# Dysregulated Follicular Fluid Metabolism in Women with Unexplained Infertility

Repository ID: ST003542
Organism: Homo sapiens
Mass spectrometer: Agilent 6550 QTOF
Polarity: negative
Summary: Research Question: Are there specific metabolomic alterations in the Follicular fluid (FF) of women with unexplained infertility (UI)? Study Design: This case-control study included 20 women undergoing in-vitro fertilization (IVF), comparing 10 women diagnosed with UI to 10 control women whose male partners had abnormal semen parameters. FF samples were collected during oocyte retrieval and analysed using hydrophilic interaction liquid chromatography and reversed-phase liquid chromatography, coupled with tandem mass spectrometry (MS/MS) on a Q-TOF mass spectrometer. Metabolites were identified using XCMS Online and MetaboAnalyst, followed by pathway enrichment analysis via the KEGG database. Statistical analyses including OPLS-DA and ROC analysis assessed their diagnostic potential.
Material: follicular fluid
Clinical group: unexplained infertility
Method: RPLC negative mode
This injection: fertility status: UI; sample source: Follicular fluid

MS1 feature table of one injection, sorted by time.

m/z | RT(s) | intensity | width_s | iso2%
145.8813 | 10 | 4.8e2 | 5 | -
204.8183 | 10 | 4.4e2 | 12 | -
218.9806 | 11 | 4.7e2 | 4 | -
314.9800 | 11 | 3.6e2 | 11 | -
304.9794 | 12 | 4.5e2 | 7 | -
286.8759 | 12 | 3.5e2 | 12 | -
212.9675 | 13 | 4.9e2 | 9 | -
216.9175 | 13 | 4.4e2 | 14 | -
114.9285 | 13 | 3.6e2 | 5 | -
180.9849 | 14 | 1.1e3 | 17 | -
289.0062 | 15 | 3.1e2 | 10 | -
266.9807 | 16 | 6.2e2 | 10 | -
214.9902 | 16 | 4.5e2 | 9 | -
121.0265 | 16 | 4.3e2 | 22 | -
228.8470 | 16 | 4.2e2 | 11 | -
270.9764 | 16 | 4.0e2 | 18 | -
288.8710 | 16 | 3.2e2 | 8 | -
248.9196 | 16 | 2.9e2 | 9 | -
232.9798 | 17 | 4.9e2 | 29 | -
166.9925 | 17 | 4.7e2 | 8 | -
306.9944 | 17 | 4.5e2 | 16 | -
128.9926 | 17 | 3.5e2 | 11 | -
190.8875 | 19 | 6.9e2 | 15 | -
136.8603 | 19 | 5.3e2 | 18 | -
350.9799 | 19 | 3.7e2 | 9 | -
142.9129 | 19 | 3.6e2 | 8 | -
162.9960 | 20 | 8.0e2 | 47 | -
228.9877 | 20 | 7.1e2 | 14 | -
248.9840 | 20 | 4.5e2 | 8 | -
181.8943 | 20 | 3.5e2 | 9 | -
286.9854 | 21 | 4.8e2 | 12 | -
194.9842 | 21 | 4.5e2 | 16 | -
298.8996 | 21 | 4.2e2 | 17 | -
222.9190 | 22 | 4.9e2 | 36 | -
202.9549 | 22 | 4.8e2 | 15 | -
284.2623 | 22 | 4.3e2 | 17 | -
229.8678 | 22 | 4.1e2 | 11 | -
198.9936 | 23 | 4.2e2 | 7 | -
278.9359 | 24 | 6.0e2 | 37 | -
308.9919 | 24 | 4.9e2 | 7 | -
246.9979 | 24 | 3.9e2 | 5 | -
266.7745 | 25 | 5.7e2 | 10 | -
244.9787 | 25 | 4.7e2 | 9 | -
290.9974 | 25 | 4.4e2 | 8 | -
208.8400 | 25 | 4.3e2 | 12 | -
204.8215 | 26 | 6.5e2 | 41 | -
206.8195 | 26 | 3.9e2 | 25 | -
310.9072 | 26 | 3.8e2 | 22 | -
170.8850 | 26 | 3.4e2 | 5 | -
130.9649 | 26 | 3.2e2 | 11 | -
248.9941 | 27 | 4.9e2 | 10 | -
230.9011 | 27 | 4.9e2 | 7 | -
257.9192 | 27 | 4.7e2 | 30 | -
240.9870 | 27 | 4.5e2 | 15 | -
250.9889 | 27 | 3.8e2 | 7 | -
110.9219 | 27 | 3.6e2 | 20 | -
235.9265 | 27 | 2.8e2 | 7 | -
182.9831 | 28 | 4.8e2 | 12 | -
180.9709 | 29 | 8.2e2 | 6 | -
194.9021 | 29 | 8.0e2 | 25 | -
236.8929 | 29 | 6.3e2 | 19 | -
210.8367 | 29 | 4.9e2 | 15 | -
279.8521 | 29 | 4.4e2 | 14 | -
210.9951 | 29 | 4.1e2 | 11 | -
258.9954 | 29 | 3.9e2 | 10 | -
170.9832 | 31 | 7.5e2 | 34 | -
220.9814 | 31 | 5.9e2 | 8 | -
296.9456 | 31 | 5.7e2 | 37 | -
202.7989 | 31 | 5.3e2 | 28 | -
209.8291 | 31 | 5.0e2 | 33 | -
282.9784 | 31 | 4.8e2 | 9 | -
172.8363 | 32 | 1.8e3 | 14 | -
264.7767 | 32 | 8.7e2 | 26 | -
178.9731 | 32 | 7.8e2 | 11 | -
230.9822 | 32 | 7.1e2 | 16 | -
218.9226 | 32 | 7.0e2 | 9 | -
256.8159 | 32 | 5.8e2 | 21 | -
124.8878 | 32 | 4.0e2 | 32 | -
358.9896 | 32 | 3.7e2 | 15 | -
281.2442 | 33 | 4.8e2 | 11 | -
246.9930 | 33 | 4.4e2 | 13 | -
154.9888 | 33 | 4.3e2 | 30 | -
212.8861 | 33 | 4.3e2 | 23 | -
172.9224 | 34 | 1.8e3 | 47 | -
186.8703 | 34 | 6.3e2 | 12 | -
254.7643 | 34 | 4.9e2 | 16 | -
265.8455 | 34 | 4.8e2 | 26 | -
202.9136 | 34 | 4.6e2 | 22 | -
354.9918 | 34 | 2.4e2 | 6 | -
154.9490 | 35 | 1.3e3 | 11 | -
220.8391 | 35 | 8.1e2 | 10 | -
132.9883 | 35 | 4.3e2 | 8 | -
322.9880 | 36 | 5.2e2 | 16 | -
214.8502 | 36 | 3.4e2 | 12 | -
204.9863 | 37 | 9.7e2 | 35 | -
286.8738 | 37 | 5.6e2 | 7 | -
312.9848 | 37 | 4.8e2 | 12 | -
103.9163 | 37 | 4.5e2 | 19 | -
306.9904 | 37 | 3.9e2 | 9 | -
187.8687 | 37 | 3.8e2 | 19 | -
